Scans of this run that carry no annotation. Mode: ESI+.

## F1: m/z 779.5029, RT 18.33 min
strong (>30%): 779.508
medium (5-30%): 125.096 159.965 184.072 185.074 226.954 286.857 570.723 724.869 763.932

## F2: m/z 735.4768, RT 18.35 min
strong (>30%): 735.486
medium (5-30%): 144.105 226.949 236.146 423.125 474.377 475.390 498.373 733.427 733.545

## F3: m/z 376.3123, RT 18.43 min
strong (>30%): 376.314
medium (5-30%): 153.137 156.896 157.103 158.960 159.121 211.147 231.205 251.179 307.966

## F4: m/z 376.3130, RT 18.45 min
strong (>30%): 376.318
medium (5-30%): 226.948 306.162
weak (<5%): 243.946 252.246 309.219 340.150 355.048 359.366 374.228

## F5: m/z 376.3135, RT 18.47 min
strong (>30%): 173.082 205.261 234.185 267.235 312.993 347.365 356.272 357.013 357.204 359.261

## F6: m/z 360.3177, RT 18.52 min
strong (>30%): 158.962 185.031 226.951 231.091 262.180 285.120 295.179 358.145 358.205 358.269

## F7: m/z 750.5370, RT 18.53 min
strong (>30%): 750.547
medium (5-30%): 158.958 162.112 165.091 300.972 312.302 399.217 615.486 685.544 686.449

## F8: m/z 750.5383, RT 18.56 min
strong (>30%): 750.550
medium (5-30%): 68.965 143.084 226.951 283.258 352.330 367.306 391.109 572.060 685.441

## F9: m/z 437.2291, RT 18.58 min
strong (>30%): 437.232
medium (5-30%): 100.072 189.122 195.209 294.246 341.373 357.140 357.347 394.267 413.424

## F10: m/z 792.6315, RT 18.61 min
strong (>30%): 455.310 456.314
medium (5-30%): 264.930 277.151 315.165 319.210 451.408 453.385 457.325 662.914

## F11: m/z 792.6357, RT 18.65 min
strong (>30%): 455.312
medium (5-30%): 226.823 226.953 360.323 361.326 428.845 450.402 456.321 457.308 658.969

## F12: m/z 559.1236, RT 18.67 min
strong (>30%): 226.958 293.860 328.876 373.024 374.097 383.245 493.151 539.916 542.987 557.441

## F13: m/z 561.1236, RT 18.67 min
strong (>30%): 559.131 559.380
medium (5-30%): 561.127
weak (<5%): 166.087 173.077 226.951 228.069 349.419 443.350 546.531

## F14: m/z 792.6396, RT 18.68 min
strong (>30%): 455.309
medium (5-30%): 217.099 226.953 329.234 360.316 451.324 456.316 457.319 554.423
weak (<5%): 790.541

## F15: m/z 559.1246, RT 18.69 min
strong (>30%): 559.130
weak (<5%): 187.013 427.284 513.365 514.423 517.782 556.405 556.853 557.369 557.408

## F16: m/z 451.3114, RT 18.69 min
strong (>30%): 451.317
medium (5-30%): 150.064 158.973 208.990 281.185 294.301 338.009 343.218 449.311 449.383

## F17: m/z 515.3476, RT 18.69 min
strong (>30%): 515.355
medium (5-30%): 148.952 184.882 226.954 242.927 257.199 269.125 324.953 455.330 513.376

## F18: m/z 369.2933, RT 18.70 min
strong (>30%): 369.297
medium (5-30%): 130.130 133.014 268.985 285.008 286.021 299.077 326.311 355.072 366.224

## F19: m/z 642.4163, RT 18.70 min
strong (>30%): 642.415
medium (5-30%): 288.200 302.234 303.155 343.292 360.325 389.179 508.122 625.420 639.412

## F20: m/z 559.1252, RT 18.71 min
strong (>30%): 559.131
weak (<5%): 222.123 513.362 518.321 525.318 555.290 555.841 557.359 557.426 557.525

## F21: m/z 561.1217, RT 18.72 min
strong (>30%): 559.134 559.380 561.126
medium (5-30%): 133.108 212.973 217.101 283.234 391.282 460.827 559.546

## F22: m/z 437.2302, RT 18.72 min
strong (>30%): 437.234
medium (5-30%): 143.122 149.996 165.163 194.909 319.291 357.353 405.367 421.374 435.340

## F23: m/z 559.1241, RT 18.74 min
strong (>30%): 218.028 221.107 297.354 307.150 374.910 489.132 492.214 493.491 515.348 545.420

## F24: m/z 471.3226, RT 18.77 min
strong (>30%): 471.329
medium (5-30%): 122.105 129.992 173.088 265.912 265.963 315.915 371.211 427.260 450.993

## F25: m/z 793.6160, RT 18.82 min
strong (>30%): 221.175 250.176 408.307 409.310
medium (5-30%): 226.951 236.161 248.164 251.181 266.174 362.300

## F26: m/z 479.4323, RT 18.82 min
strong (>30%): 479.435
medium (5-30%): 250.172 251.182 321.328 409.314 422.368 437.300 461.425 462.443 477.435

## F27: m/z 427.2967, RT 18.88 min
strong (>30%): 427.302
medium (5-30%): 107.095 136.054 184.888 226.949 238.818 279.279 386.215 409.316 424.252

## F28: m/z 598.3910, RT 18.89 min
strong (>30%): 598.398
medium (5-30%): 133.108 226.951 362.926 389.351 414.231 430.911 595.242 595.286 596.596

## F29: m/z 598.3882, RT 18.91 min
strong (>30%): 598.394
medium (5-30%): 142.157 221.142 357.158 359.154 362.927 430.905 433.004 564.425 595.400

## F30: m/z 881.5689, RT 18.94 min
strong (>30%): 217.102 881.580
medium (5-30%): 166.999 218.111 226.946 261.171 362.914 455.309 741.874 879.440

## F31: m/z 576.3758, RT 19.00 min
strong (>30%): 576.382
medium (5-30%): 174.936 238.906 364.219 535.292 557.388 568.979 573.270 573.408 574.456

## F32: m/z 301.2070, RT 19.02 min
strong (>30%): 301.209
medium (5-30%): 283.169
weak (<5%): 111.122 135.924 184.889 187.141 200.109 207.846 280.071 299.229

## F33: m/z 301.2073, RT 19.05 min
strong (>30%): 301.210
medium (5-30%): 283.168
weak (<5%): 155.166 184.888 199.034 241.275 255.232 257.250 299.147 299.306

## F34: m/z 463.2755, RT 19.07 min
strong (>30%): 141.126 283.291 321.396 393.161 393.203 394.222 402.131 423.256 424.161 461.391

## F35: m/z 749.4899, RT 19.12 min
strong (>30%): 173.081 226.952 295.090 437.167 496.413 539.245 543.097 615.509 747.517 747.639

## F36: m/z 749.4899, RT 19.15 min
strong (>30%): 749.499
medium (5-30%): 150.130 158.961 197.971 206.119 294.947 430.907 613.470 745.510 746.477

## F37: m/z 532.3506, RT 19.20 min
strong (>30%): 532.355
medium (5-30%): 173.077 226.948 260.943 322.804 328.234 388.229 430.905 529.377 530.146

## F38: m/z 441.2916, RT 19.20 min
strong (>30%): 441.297
medium (5-30%): 155.127 288.247 299.165 421.363 423.365 438.237 438.411 439.268 439.407

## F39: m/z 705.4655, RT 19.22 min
strong (>30%): 158.965 226.949
medium (5-30%): 200.952 301.219 327.234 362.945 430.912 431.938 498.890 573.162

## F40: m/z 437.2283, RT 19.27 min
strong (>30%): 437.233
medium (5-30%): 95.086 178.064 263.112 291.191 301.209 357.359 371.157 372.164 435.322

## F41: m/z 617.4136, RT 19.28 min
strong (>30%): 151.044 173.079 185.107 362.944 513.759 543.329 599.555 614.456 615.410 615.486

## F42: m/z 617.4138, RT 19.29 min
strong (>30%): 615.495 617.422
medium (5-30%): 146.124 226.946 263.240 557.416 599.264 603.491 614.361 615.424

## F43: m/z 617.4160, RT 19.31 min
strong (>30%): 617.424
medium (5-30%): 158.976 217.104 226.943 265.964 326.199 430.181 615.410 615.494 615.575

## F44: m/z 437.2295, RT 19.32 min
strong (>30%): 123.043 158.960 184.888 204.127 217.083 328.147 371.166 372.167 410.799 423.359

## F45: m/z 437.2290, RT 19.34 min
strong (>30%): 437.233
medium (5-30%): 147.999 259.217 339.333 357.348 371.162 376.801 394.866 409.433 411.724

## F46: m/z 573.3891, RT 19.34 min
strong (>30%): 573.397
medium (5-30%): 158.961 202.988 221.170 304.967 332.724 351.184 362.933 371.179 492.002

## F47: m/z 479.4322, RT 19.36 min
strong (>30%): 461.426 479.438
medium (5-30%): 125.106 321.328 422.365 441.295 462.427 463.435 476.793 477.412

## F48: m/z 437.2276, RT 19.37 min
strong (>30%): 217.106 239.144 280.178 283.285 290.238 315.148 339.350 357.357 362.179 371.160

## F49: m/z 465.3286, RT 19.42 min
strong (>30%): 465.330
medium (5-30%): 131.090 190.088 226.951 270.953 294.953 353.920 397.206 430.898 462.277

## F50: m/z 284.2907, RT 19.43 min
strong (>30%): 284.294
medium (5-30%): 100.075 115.080 126.868 129.056 167.058 200.044 221.146 271.120 282.277

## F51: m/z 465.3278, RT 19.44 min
strong (>30%): 465.334
medium (5-30%): 80.115 193.046 231.221 245.075 289.116 451.390 453.990 463.278 463.382

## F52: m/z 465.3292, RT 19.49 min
strong (>30%): 465.331
medium (5-30%): 158.965 183.033 264.133 355.277 425.311 435.361 454.305 462.409 463.358

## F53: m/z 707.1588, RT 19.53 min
strong (>30%): 707.166
medium (5-30%): 218.117 315.222 338.200 532.597 575.928 618.382 639.017 704.629 705.476

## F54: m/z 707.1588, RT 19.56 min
strong (>30%): 707.169
medium (5-30%): 158.963 226.949 329.765 705.465 705.526
weak (<5%): 158.872 260.879 300.965 690.180

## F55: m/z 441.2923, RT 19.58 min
strong (>30%): 441.298
medium (5-30%): 371.160 438.234
weak (<5%): 315.166 316.167 372.154 438.414 438.793 439.339 439.416

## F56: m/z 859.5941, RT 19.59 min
strong (>30%): 441.294
medium (5-30%): 200.949 226.948 243.941 374.894 442.289 443.301 451.204 651.853 857.182

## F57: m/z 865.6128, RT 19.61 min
strong (>30%): 226.951 865.618
medium (5-30%): 200.005 441.299 498.893 533.264 583.249 592.262 593.284 800.187

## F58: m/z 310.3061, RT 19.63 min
strong (>30%): 100.076 109.100 121.101 128.106 163.145 198.185 226.947 275.271 293.281 308.164

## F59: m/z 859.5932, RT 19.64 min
strong (>30%): 441.295
medium (5-30%): 181.952 226.946 355.276 362.916 421.351 430.907 442.299 469.920 791.019

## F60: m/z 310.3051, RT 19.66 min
strong (>30%): 109.101 126.098 226.953 275.272 276.275 293.283 308.158
medium (5-30%): 226.219 240.235 243.941

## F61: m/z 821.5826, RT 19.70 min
strong (>30%): 821.595
medium (5-30%): 70.884 214.957 226.946 245.082 373.440 441.304 649.065 711.993 802.872

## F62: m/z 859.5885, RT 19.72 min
strong (>30%): 441.298 442.300
medium (5-30%): 158.963 226.952 242.917 430.927 431.935 443.302 498.905 499.902

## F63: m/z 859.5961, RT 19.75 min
strong (>30%): 441.295 442.298
medium (5-30%): 106.947 158.957 226.952 362.927 381.296 439.343 443.306 498.895

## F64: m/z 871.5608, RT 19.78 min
strong (>30%): 226.950 533.249 593.274 871.572
medium (5-30%): 158.961 430.919 441.286 461.422 534.252 592.269

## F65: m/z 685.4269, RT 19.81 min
strong (>30%): 685.433
medium (5-30%): 218.122 226.951 264.152 289.012 362.929 538.119 563.377 616.517 683.680

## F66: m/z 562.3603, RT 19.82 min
strong (>30%): 226.951 226.982 362.928 430.912 527.314 559.381 559.516 560.373 560.517
medium (5-30%): 525.323

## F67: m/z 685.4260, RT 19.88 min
strong (>30%): 685.433
medium (5-30%): 90.982 226.956 270.054 429.095 479.000 642.283 655.913 681.445 683.636

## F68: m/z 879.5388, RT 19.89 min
strong (>30%): 217.104
medium (5-30%): 218.105 226.950 265.960 362.927 430.919 441.305
weak (<5%): 158.961 198.982 220.111

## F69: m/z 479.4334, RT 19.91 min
strong (>30%): 441.299 461.429 479.438
medium (5-30%): 321.327 421.356 422.363 442.294 462.426 463.436 477.406

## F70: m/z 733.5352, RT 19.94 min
strong (>30%): 226.951 362.932 733.540
medium (5-30%): 158.962 217.095 430.925 474.384 498.378 599.298 702.876

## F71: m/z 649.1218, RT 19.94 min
strong (>30%): 649.122
medium (5-30%): 158.966 226.948 362.923 378.908 430.907 447.894 507.275 647.146 647.422

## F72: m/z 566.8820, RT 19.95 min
strong (>30%): 158.963 226.951 362.926 430.914
medium (5-30%): 159.965 294.942 362.987 464.317 534.336 564.437

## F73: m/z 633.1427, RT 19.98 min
strong (>30%): 158.963 226.950 362.925 430.913 631.444
medium (5-30%): 227.003 373.112 498.902 566.879 631.099

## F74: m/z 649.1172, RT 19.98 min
strong (>30%): 647.450 649.124
medium (5-30%): 173.083 219.881 226.953 294.943 446.908 495.390 646.522 647.141

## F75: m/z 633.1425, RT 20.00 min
strong (>30%): 226.950 362.925 430.912 633.148
medium (5-30%): 158.961 227.958 294.938 363.919 631.437 631.510

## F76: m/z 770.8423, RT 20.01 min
strong (>30%): 226.951 430.914
medium (5-30%): 158.961 227.948 265.961 294.942 498.901 499.890 566.880 634.879

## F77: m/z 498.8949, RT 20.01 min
strong (>30%): 226.950 496.327
medium (5-30%): 158.964 294.932 362.923 362.963 430.911 456.290 496.832 497.337

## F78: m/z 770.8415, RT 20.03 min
strong (>30%): 158.964 226.950 362.926 430.913 498.899 566.891 634.874
medium (5-30%): 108.078 294.940 702.864

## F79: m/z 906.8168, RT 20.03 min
strong (>30%): 226.949
medium (5-30%): 158.963 294.937 362.923 430.913 492.346 498.895 566.888 634.883 770.848

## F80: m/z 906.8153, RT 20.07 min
strong (>30%): 226.951 362.924
medium (5-30%): 158.962 270.993 294.934 430.915 566.888 634.870 702.857 771.858

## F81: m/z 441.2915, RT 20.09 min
strong (>30%): 441.297
medium (5-30%): 158.968 226.951 242.923 327.376 371.159 400.313 438.236 438.393 439.366

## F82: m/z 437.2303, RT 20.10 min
strong (>30%): 437.237
medium (5-30%): 149.954 158.952 239.763 254.286 357.350 358.368 421.365 429.111 435.210

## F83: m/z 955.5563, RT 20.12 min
strong (>30%): 158.960 175.940 192.979 200.948 226.948 270.976 362.921 430.908 748.528 749.533

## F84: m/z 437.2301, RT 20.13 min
strong (>30%): 437.235
medium (5-30%): 158.964 177.170 190.944 226.946 300.088 349.898 357.353 371.166 421.363

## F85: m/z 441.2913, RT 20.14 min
strong (>30%): 441.297
medium (5-30%): 149.139 163.150 205.188 226.950 306.886 371.161 421.360 438.238 439.369

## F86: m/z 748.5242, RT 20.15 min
strong (>30%): 748.531
medium (5-30%): 122.995 158.957 223.086 226.947 274.187 495.793 582.861 685.446 709.374

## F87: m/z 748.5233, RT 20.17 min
strong (>30%): 748.532
medium (5-30%): 287.178 318.237 347.899 611.124 615.590
weak (<5%): 158.968 243.955 507.343 709.400

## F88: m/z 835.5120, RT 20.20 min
strong (>30%): 173.079
medium (5-30%): 149.125 175.081 184.072 253.294 288.913 291.151 350.175 350.890 797.848

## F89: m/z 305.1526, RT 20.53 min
strong (>30%): 305.155
medium (5-30%): 90.961 172.856 190.872 241.916 256.940 262.855 263.855 263.896 280.867

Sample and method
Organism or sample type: Peltigera hymenina (lichen)
Instrument: maXis
Sample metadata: extract: 50:50 acetonitrile/water; method: UHPLC C18, Maxis Q-TOF, positive ESI; material: lichen surface scrape
Dataset: Peltigera sp Lichen Average Surface Scrape
